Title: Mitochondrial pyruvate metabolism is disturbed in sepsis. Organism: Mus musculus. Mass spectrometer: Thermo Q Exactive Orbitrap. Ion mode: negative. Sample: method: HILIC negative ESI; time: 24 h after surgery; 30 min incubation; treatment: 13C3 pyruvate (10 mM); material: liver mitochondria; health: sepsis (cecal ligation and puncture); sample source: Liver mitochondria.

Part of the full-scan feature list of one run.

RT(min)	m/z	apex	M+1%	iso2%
1.63	339.090	7.4e5	-	-
1.63	431.138	7.0e5	-	-
1.64	71.013	1.2e6	-	-
1.65	416.138	5.0e5	-	-
1.66	466.122	5.1e6	16	-
1.66	341.092	1.8e6	-	-
1.66	556.165	1.3e6	39	-
1.66	473.161	1.3e6	-	-
1.66	210.059	1.1e6	-	-
1.66	488.180	9.2e5	35	-
1.66	141.019	6.2e5	-	-
1.66	341.087	6.2e5	-	-
1.66	401.214	5.5e5	-	-
1.67	75.916	1.3e7	-	-
1.67	446.150	7.1e6	18	-
1.67	76.027	3.5e6	-	-
1.67	402.118	9.5e5	-	-
1.67	85.279	5.9e5	-	-
1.67	808.236	5.5e5	-	-
1.67	515.124	4.8e5	-	-
1.68	550.200	2.5e6	-	-
1.68	79.957	7.2e5	-	-
1.68	658.232	5.4e5	-	-
1.69	101.024	2.2e6	-	-
1.69	119.035	1.9e6	-	-
1.70	179.055	1.9e6	-	-
1.70	788.264	4.8e5	-	-
1.71	208.059	3.4e6	-	-
1.71	379.080	1.6e6	-	-
1.71	137.547	8.8e5	-	-
1.71	545.219	8.1e5	-	-
1.71	99.146	5.8e5	-	-
1.72	377.083	3.7e6	-	-
1.72	79.957	2.1e6	-	-
1.72	235.973	2.0e6	-	-
1.72	158.939	1.9e6	-	-
1.72	89.024	1.0e6	-	-
1.72	432.116	6.0e5	-	-
1.72	802.280	5.8e5	-	-
1.72	71.013	5.6e5	-	-
1.73	452.133	5.3e6	15	-
1.73	473.059	4.6e6	-	-
1.73	99.147	1.9e6	-	-
1.73	166.087	1.7e6	-	-
1.73	458.186	1.0e6	20	-
1.74	609.188	1.5e6	23	-
1.74	243.061	1.5e6	16	-
1.74	122.025	1.3e6	-	-
1.74	130.944	1.2e6	-	-
1.74	341.120	8.6e5	-	-
1.74	585.177	6.6e5	-	-
1.74	405.105	5.3e5	-	-
1.75	116.928	3.4e6	-	-
1.75	89.024	2.1e6	-	-
1.75	179.056	2.0e6	-	-
1.75	158.939	1.5e6	-	-
1.75	99.258	5.6e5	-	-
1.76	894.299	6.8e6	-	-
1.76	99.147	2.2e6	-	-
1.76	115.040	1.4e6	-	-
1.76	149.045	5.6e5	-	-
1.76	71.014	5.1e5	-	-
1.77	221.066	3.4e6	-	-
1.77	99.009	1.2e6	-	-
1.77	550.217	5.2e5	-	-
1.77	554.192	5.1e5	-	-
1.78	208.068	2.5e6	-	-
1.78	159.030	1.8e6	-	-
1.78	429.153	5.9e5	-	-
1.79	208.057	1.7e6	-	-
1.79	103.040	1.5e6	-	-
1.80	119.035	2.2e6	-	-
1.80	89.024	1.7e6	-	-
1.80	895.298	1.7e6	27	-
1.80	474.061	7.5e5	-	-
1.81	404.102	3.5e6	-	-
1.81	79.957	2.7e6	-	-
1.81	130.944	1.5e6	-	-
1.81	211.063	1.4e6	14	-
1.81	209.070	7.9e5	-	-
1.82	121.029	1.5e6	-	-
1.82	115.040	1.4e6	-	-
1.82	208.056	8.3e5	-	-
1.83	101.024	3.6e6	7	-
1.83	89.024	2.0e6	-	-
1.83	156.103	1.2e6	-	-
1.83	87.009	1.2e6	-	-
1.84	161.045	5.1e6	-	-
1.84	459.043	3.5e6	-	-
1.84	221.066	3.4e6	-	-
1.84	145.050	8.3e5	-	-
1.85	79.957	3.2e6	-	-
1.86	208.069	2.9e6	-	-
1.86	550.203	2.4e6	-	-
1.86	208.071	1.6e6	-	-
1.86	115.040	1.6e6	11	-
1.86	740.140	1.2e6	39	-
1.86	129.019	8.4e5	-	-
1.86	147.030	5.9e5	-	-
1.87	119.035	2.2e6	8	-
1.87	103.040	1.7e6	-	-
1.87	122.025	1.7e6	-	-
1.87	207.050	9.3e5	-	-
1.87	739.142	6.5e5	-	-
1.88	209.064	2.6e6	8	10
1.88	159.030	2.1e6	-	-
1.88	94.030	1.3e6	-	-
1.89	179.056	2.1e6	-	-
1.89	116.071	1.4e6	-	-
1.89	490.158	9.4e5	-	-
1.89	781.232	8.9e5	-	-
1.89	223.081	5.7e5	-	-
1.89	914.273	5.4e5	37	-
1.90	115.920	3.6e6	-	-
1.90	400.090	2.8e6	17	8
1.90	130.944	1.5e6	-	-
1.90	100.933	1.1e6	-	-
1.90	414.105	7.5e5	-	-
1.90	99.926	6.0e5	-	-
1.90	132.923	5.4e5	-	-
1.91	235.973	1.3e7	-	-
1.91	180.087	2.7e6	-	-
1.91	75.009	1.5e6	-	-
1.91	99.009	1.5e6	-	-
1.92	161.045	5.3e6	-	-
1.92	221.066	3.1e6	-	-
1.92	113.024	2.3e6	-	-
1.92	166.087	2.3e6	11	-
1.92	143.035	1.3e6	-	-
1.92	147.030	5.2e5	-	-
1.93	236.970	4.0e6	-	-
1.93	211.063	1.3e6	-	-
1.93	209.061	1.2e6	-	-
1.93	221.957	6.7e5	-	-
1.93	79.956	4.9e5	-	-
1.94	79.957	3.5e6	-	-
1.94	208.059	2.5e6	-	-
1.94	121.029	1.6e6	-	-
1.95	607.097	1.2e6	17	-
1.95	632.183	9.8e5	-	-
1.96	177.040	8.3e5	-	-
1.96	291.987	6.5e5	-	-
1.98	458.046	2.8e6	-	-
1.98	483.132	2.6e6	18	-
1.98	457.048	1.6e6	-	-
1.98	606.100	8.4e5	-	-
1.99	234.975	1.3e7	-	-
1.99	517.070	9.3e5	19	38
1.99	221.957	9.3e5	-	-
2.00	236.970	5.6e6	-	-
2.00	398.025	5.3e5	24	-
2.04	236.970	5.6e6	-	-
2.04	370.921	6.8e5	-	-
2.08	411.934	6.2e5	-	-
2.08	131.035	1.8e6	-	-
2.08	147.030	4.9e5	-	-
2.13	208.059	2.5e6	-	-
2.13	209.071	9.2e5	-	-
2.14	236.970	6.5e6	-	-
2.14	211.063	1.0e6	7	-
2.14	419.131	8.2e5	-	-
2.14	369.923	5.3e5	-	-
2.14	203.103	5.1e5	-	-
2.16	79.957	3.4e6	-	-
2.16	534.074	5.6e5	-	-
2.17	417.135	8.8e6	15	-
2.17	385.022	3.4e6	-	-
2.17	384.025	2.7e6	-	-
2.17	439.117	1.7e6	14	-
2.21	578.278	6.0e5	-	-
2.21	208.073	4.9e5	-	-
2.22	236.970	6.8e6	-	-
2.23	148.044	1.6e6	6	-
2.29	236.970	6.9e6	-	-
2.29	386.020	1.0e6	-	-
2.30	212.074	1.2e7	-	-
2.31	158.939	1.3e6	-	-
2.34	236.970	7.0e6	-	-
2.34	249.977	1.3e6	-	-
2.37	232.974	6.4e5	-	-
2.47	130.087	1.1e7	-	-
2.48	212.074	1.4e7	-	-
2.48	174.934	5.5e5	-	-
2.49	211.063	8.5e5	-	-
2.52	472.202	5.4e5	22	-
2.59	94.030	1.6e6	6	-
2.59	208.070	1.4e6	-	-
2.63	238.968	1.1e6	7	-
2.63	146.025	8.7e5	-	-
2.64	236.970	7.7e6	-	-
2.64	307.045	1.4e6	-	-
2.67	90.019	1.8e6	-	-
2.69	135.031	6.0e5	-	-
2.74	141.017	8.3e6	-	-
2.76	212.074	1.5e7	-	-
2.76	236.970	7.6e6	-	-
2.76	180.066	2.2e6	9	-
2.76	156.012	1.8e6	-	-
2.76	177.968	1.3e6	-	-
2.76	306.047	6.6e5	-	-
